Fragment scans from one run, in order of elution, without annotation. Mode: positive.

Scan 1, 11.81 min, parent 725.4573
data = [
    (158.970, 5),
    (589.483, 100),
    (590.491, 31),
    (591.500, 6),
    (685.437, 62),
    (686.441, 27),
    (687.436, 6)
]

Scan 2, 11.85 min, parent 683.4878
data = [
    (90.979, 3),
    (615.500, 100),
    (616.502, 45),
    (617.505, 12)
]

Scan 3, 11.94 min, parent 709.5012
data = [
    (90.977, 6),
    (641.516, 100),
    (642.520, 50),
    (643.519, 11),
    (706.493, 3),
    (707.181, 4)
]

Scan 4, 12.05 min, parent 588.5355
data = [
    (587.550, 17),
    (588.536, 100)
]

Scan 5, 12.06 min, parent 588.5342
data = [
    (587.547, 14),
    (588.536, 100)
]

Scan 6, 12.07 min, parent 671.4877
data = [
    (603.497, 100),
    (604.503, 60),
    (605.507, 11),
    (615.497, 4),
    (668.532, 3)
]

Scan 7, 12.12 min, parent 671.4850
data = [
    (90.976, 4),
    (603.499, 100),
    (604.503, 43),
    (605.503, 11)
]

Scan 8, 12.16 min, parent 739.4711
data = [
    (184.073, 4),
    (603.500, 100),
    (604.501, 37),
    (605.500, 7),
    (668.535, 14)
]

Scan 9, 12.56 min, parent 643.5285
data = [
    (643.438, 3),
    (643.528, 100)
]

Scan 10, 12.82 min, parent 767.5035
data = [
    (90.977, 6),
    (631.529, 100),
    (632.533, 39),
    (633.535, 13),
    (643.519, 7),
    (763.844, 15),
    (764.177, 15),
    (764.508, 6),
    (765.490, 8),
    (765.533, 6)
]

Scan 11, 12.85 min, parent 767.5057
data = [
    (158.963, 7),
    (631.529, 100),
    (632.538, 47),
    (633.539, 6),
    (643.541, 5),
    (763.841, 10),
    (764.173, 15),
    (764.514, 7),
    (765.527, 5)
]

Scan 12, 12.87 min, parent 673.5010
data = [
    (605.511, 100),
    (606.517, 42),
    (607.521, 12),
    (670.437, 4)
]

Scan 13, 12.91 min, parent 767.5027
data = [
    (158.963, 3),
    (631.526, 100),
    (632.532, 55),
    (633.536, 11),
    (763.831, 5),
    (764.170, 4)
]

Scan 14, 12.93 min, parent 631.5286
data = [
    (226.950, 7),
    (628.431, 4),
    (629.541, 4),
    (631.527, 100)
]

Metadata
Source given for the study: food metagenome
Acquired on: maXis
Method: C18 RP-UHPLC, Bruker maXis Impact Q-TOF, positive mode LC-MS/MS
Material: food and beverage
Extract: ethanol
Data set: Global Foodomics dataset 3500
